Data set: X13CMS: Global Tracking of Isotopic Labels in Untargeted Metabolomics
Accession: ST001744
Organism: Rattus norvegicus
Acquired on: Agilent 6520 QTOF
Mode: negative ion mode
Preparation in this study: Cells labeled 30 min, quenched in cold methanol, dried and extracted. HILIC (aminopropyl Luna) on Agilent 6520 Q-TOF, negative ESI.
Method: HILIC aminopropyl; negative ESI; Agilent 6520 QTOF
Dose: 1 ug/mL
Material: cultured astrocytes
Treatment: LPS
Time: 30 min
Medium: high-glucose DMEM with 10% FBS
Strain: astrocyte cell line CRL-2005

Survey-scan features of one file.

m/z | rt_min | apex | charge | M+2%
187.005 | 4.94 | 6.2e4 | 1 | 7
379.247 | 4.94 | 4.2e4 | - | -
567.528 | 4.96 | 1.2e4 | - | -
283.261 | 4.99 | 1.7e6 | 1 | 2
380.250 | 4.99 | 1.1e4 | - | -
93.009 | 5.02 | 1.7e4 | - | -
135.969 | 5.10 | 3.1e4 | - | -
172.987 | 5.19 | 2.5e4 | 1 | -
281.245 | 5.22 | 1.6e5 | 1 | -
241.070 | 5.22 | 1.2e4 | - | -
151.059 | 5.28 | 8.1e4 | - | -
269.245 | 5.32 | 3.7e4 | 1 | -
188.985 | 5.49 | 1.4e4 | - | -
279.230 | 5.50 | 3.9e4 | 1 | -
267.229 | 5.52 | 1.7e4 | 1 | -
211.077 | 5.53 | 1.5e4 | - | -
201.036 | 5.57 | 1.4e4 | - | -
255.230 | 5.67 | 2.7e6 | 1 | 2
351.217 | 5.69 | 4.0e4 | 1 | 12
511.466 | 5.69 | 1.9e4 | - | -
435.292 | 5.72 | 1.8e5 | 1 | 5
215.030 | 5.74 | 1.3e5 | - | -
539.497 | 5.75 | 1.1e4 | 1 | -
87.008 | 5.78 | 2.0e4 | - | -
463.322 | 5.82 | 1.2e5 | 1 | -
360.119 | 5.82 | 1.3e4 | - | -
504.348 | 5.83 | 1.2e4 | 1 | -
253.214 | 5.85 | 9.9e4 | 1 | -
161.044 | 5.86 | 2.1e5 | 1 | -
179.054 | 5.88 | 1.8e6 | 1 | -
256.056 | 5.88 | 3.9e4 | 1 | -
71.014 | 5.89 | 1.4e5 | - | -
113.023 | 5.89 | 1.3e5 | - | -
143.033 | 5.89 | 1.0e5 | - | -
359.116 | 5.89 | 8.7e4 | - | -
153.015 | 5.89 | 3.6e4 | - | -
89.024 | 5.91 | 7.5e5 | 1 | 1
107.034 | 5.91 | 2.6e4 | - | -
239.075 | 5.92 | 5.5e4 | - | -
149.044 | 5.92 | 4.7e4 | - | -
400.142 | 5.92 | 2.0e4 | - | -
258.054 | 5.92 | 1.4e4 | - | -
220.080 | 5.94 | 3.7e4 | - | -
131.033 | 5.96 | 5.6e4 | - | -
217.028 | 5.96 | 4.4e4 | - | -
381.097 | 5.97 | 1.8e4 | - | -
242.051 | 6.02 | 4.2e4 | - | -
280.101 | 6.02 | 1.9e4 | - | -
61.989 | 6.03 | 5.0e4 | - | -
241.214 | 6.13 | 4.9e4 | - | -
283.076 | 6.22 | 2.3e4 | 1 | -
482.170 | 6.41 | 2.0e4 | 1 | 12
227.199 | 6.50 | 1.1e5 | 1 | 2
199.041 | 6.53 | 1.6e4 | 1 | -
203.051 | 6.63 | 2.0e4 | - | -
447.129 | 6.67 | 3.4e4 | 1 | -
219.043 | 6.67 | 1.1e4 | - | -
217.036 | 6.72 | 4.1e4 | - | -
238.090 | 6.74 | 1.2e4 | - | -
181.069 | 6.77 | 6.6e5 | - | -
141.015 | 6.79 | 4.8e4 | - | -
182.072 | 6.82 | 4.5e4 | - | -
126.904 | 6.85 | 4.0e4 | - | -
627.190 | 6.85 | 1.8e4 | 1 | -
213.183 | 6.88 | 1.3e4 | - | -
82.954 | 6.89 | 4.3e4 | - | -
84.951 | 6.91 | 1.6e4 | - | -
168.065 | 6.92 | 3.2e5 | 1 | -
150.051 | 6.94 | 2.0e4 | - | -
348.126 | 6.99 | 2.9e4 | - | -
367.063 | 6.99 | 1.4e4 | - | -
41.999 | 7.05 | 2.7e4 | - | -
251.038 | 7.08 | 1.2e4 | - | -
97.005 | 7.10 | 1.6e4 | - | -
157.035 | 7.13 | 7.2e5 | 1 | -
337.083 | 7.13 | 8.1e4 | 1 | -
517.086 | 7.13 | 2.5e4 | - | -
114.027 | 7.16 | 3.9e4 | - | -
436.295 | 7.19 | 1.4e4 | - | -
449.145 | 7.19 | 1.3e4 | - | -
463.322 | 7.21 | 3.2e4 | 1 | -
199.168 | 7.22 | 2.7e4 | - | -
379.229 | 7.22 | 1.2e4 | - | -
435.291 | 7.24 | 5.3e4 | - | -
241.084 | 7.24 | 2.7e4 | - | -
209.065 | 7.27 | 1.7e4 | - | -
539.132 | 7.29 | 1.1e4 | - | -
110.975 | 7.35 | 3.1e5 | - | -
291.044 | 7.35 | 2.5e4 | - | -
79.957 | 7.35 | 1.3e4 | - | -
361.124 | 7.41 | 8.4e4 | 1 | -
207.010 | 7.47 | 2.1e4 | - | -
545.175 | 7.49 | 1.5e4 | - | -
313.159 | 7.52 | 1.9e4 | - | -
885.538 | 7.60 | 4.2e4 | 1 | -
332.129 | 7.77 | 1.1e4 | - | -
61.989 | 7.79 | 1.4e6 | - | -
242.050 | 7.79 | 9.8e5 | 1 | 3
146.964 | 7.79 | 1.2e4 | - | -
883.523 | 7.80 | 3.4e4 | 1 | -
887.552 | 7.82 | 1.8e4 | - | -
283.161 | 7.82 | 1.3e4 | - | -
857.508 | 7.83 | 1.7e4 | - | -
171.137 | 7.83 | 1.2e4 | - | -
861.540 | 7.85 | 9.4e4 | 1 | 28
859.523 | 7.85 | 2.4e4 | 1 | -
129.055 | 7.86 | 1.3e6 | - | -
309.116 | 7.88 | 6.9e5 | - | -
516.185 | 7.88 | 8.5e4 | 1 | -
336.124 | 7.88 | 3.8e4 | - | -
545.175 | 7.88 | 1.3e4 | - | -
365.116 | 7.88 | 1.3e4 | - | -
833.509 | 7.89 | 4.5e4 | 1 | -
835.522 | 7.89 | 2.4e4 | - | -
249.061 | 7.94 | 1.2e4 | - | -
157.121 | 7.97 | 3.3e4 | - | -
337.182 | 7.97 | 1.4e4 | - | -
483.164 | 7.97 | 1.2e4 | - | -
90.027 | 7.99 | 7.4e4 | - | -
132.037 | 7.99 | 1.4e4 | - | -
71.014 | 8.04 | 3.6e5 | - | -
119.034 | 8.05 | 1.2e6 | 1 | -
161.044 | 8.05 | 1.0e6 | - | -
149.044 | 8.05 | 1.8e5 | - | -
87.008 | 8.05 | 6.9e4 | - | -
91.028 | 8.05 | 1.6e4 | - | -
179.055 | 8.08 | 9.6e6 | 1 | -
359.116 | 8.08 | 2.0e6 | 1 | -
59.014 | 8.08 | 8.1e5 | 1 | -
113.023 | 8.08 | 4.9e5 | - | -
101.024 | 8.08 | 3.7e5 | - | -
269.085 | 8.08 | 4.1e4 | - | -
89.024 | 8.10 | 2.1e6 | - | -
131.034 | 8.10 | 2.0e5 | - | -
107.034 | 8.10 | 1.4e5 | - | -
162.047 | 8.10 | 6.9e4 | 1 | -
85.029 | 8.10 | 4.4e4 | - | -
125.023 | 8.10 | 2.5e4 | - | -
239.075 | 8.11 | 8.9e5 | 1 | -
143.034 | 8.11 | 4.0e5 | 1 | -
299.095 | 8.11 | 7.9e4 | - | -
583.141 | 8.11 | 1.2e4 | - | -
381.097 | 8.13 | 5.0e4 | - | -
95.013 | 8.13 | 2.8e4 | - | -
121.038 | 8.13 | 1.2e4 | - | -
225.060 | 8.14 | 3.7e4 | - | -
321.077 | 8.18 | 2.7e4 | - | -
72.017 | 8.18 | 1.3e4 | - | -
102.027 | 8.19 | 1.8e4 | - | -
291.068 | 8.19 | 1.4e4 | - | -
83.015 | 8.21 | 1.4e4 | - | -
295.101 | 8.24 | 6.2e4 | - | -
115.039 | 8.25 | 1.2e5 | - | -
513.150 | 8.27 | 3.2e5 | 1 | 10
333.088 | 8.29 | 1.1e5 | 1 | -
192.047 | 8.29 | 4.3e4 | - | -
261.056 | 8.33 | 3.1e4 | - | -
310.148 | 8.36 | 6.0e6 | 1 | 3
130.086 | 8.46 | 2.8e6 | 1 | -
261.179 | 8.49 | 1.5e4 | - | -
132.091 | 8.51 | 2.1e4 | - | -
243.059 | 8.52 | 6.3e4 | - | -
283.161 | 8.54 | 4.0e4 | - | -
226.072 | 8.61 | 1.7e4 | - | -
332.129 | 8.66 | 1.6e4 | - | -
224.088 | 8.66 | 1.3e4 | - | -
323.104 | 8.71 | 1.4e4 | - | -
487.172 | 8.85 | 1.1e6 | 1 | 9
307.110 | 8.88 | 8.1e5 | 1 | -
229.132 | 8.89 | 2.3e4 | 1 | -
460.184 | 8.91 | 1.1e4 | - | -
243.169 | 9.18 | 1.2e4 | - | -
212.088 | 9.22 | 3.5e4 | - | -
211.079 | 9.27 | 1.9e4 | - | -
326.143 | 9.32 | 1.4e4 | - | -
201.036 | 9.41 | 1.4e4 | - | -
153.016 | 9.43 | 1.1e4 | - | -
141.016 | 9.46 | 4.8e4 | - | -
146.081 | 9.46 | 1.3e4 | - | -
514.153 | 9.62 | 1.2e4 | - | -
255.111 | 9.68 | 1.2e4 | - | -
333.089 | 9.69 | 3.0e5 | 1 | 7
513.150 | 9.69 | 4.1e4 | - | -
509.152 | 9.76 | 1.7e4 | - | -
289.099 | 9.76 | 1.7e4 | 1 | -
329.091 | 9.79 | 1.5e4 | 1 | -
389.111 | 9.79 | 1.5e4 | - | -
637.207 | 9.93 | 2.3e4 | 1 | 18
307.110 | 9.94 | 1.1e6 | 1 | 6
519.180 | 9.99 | 1.3e4 | - | -
615.226 | 10.01 | 4.1e4 | 1 | 19
229.133 | 10.07 | 2.3e4 | - | -
258.073 | 10.13 | 1.8e4 | - | -
366.114 | 10.13 | 1.7e4 | - | -
494.168 | 10.15 | 5.0e4 | - | -
498.284 | 10.15 | 1.7e4 | - | -
495.171 | 10.19 | 1.5e4 | 1 | -
344.132 | 10.27 | 7.2e5 | 1 | 3
147.044 | 10.35 | 4.9e4 | - | -
246.072 | 10.37 | 4.7e4 | 1 | -
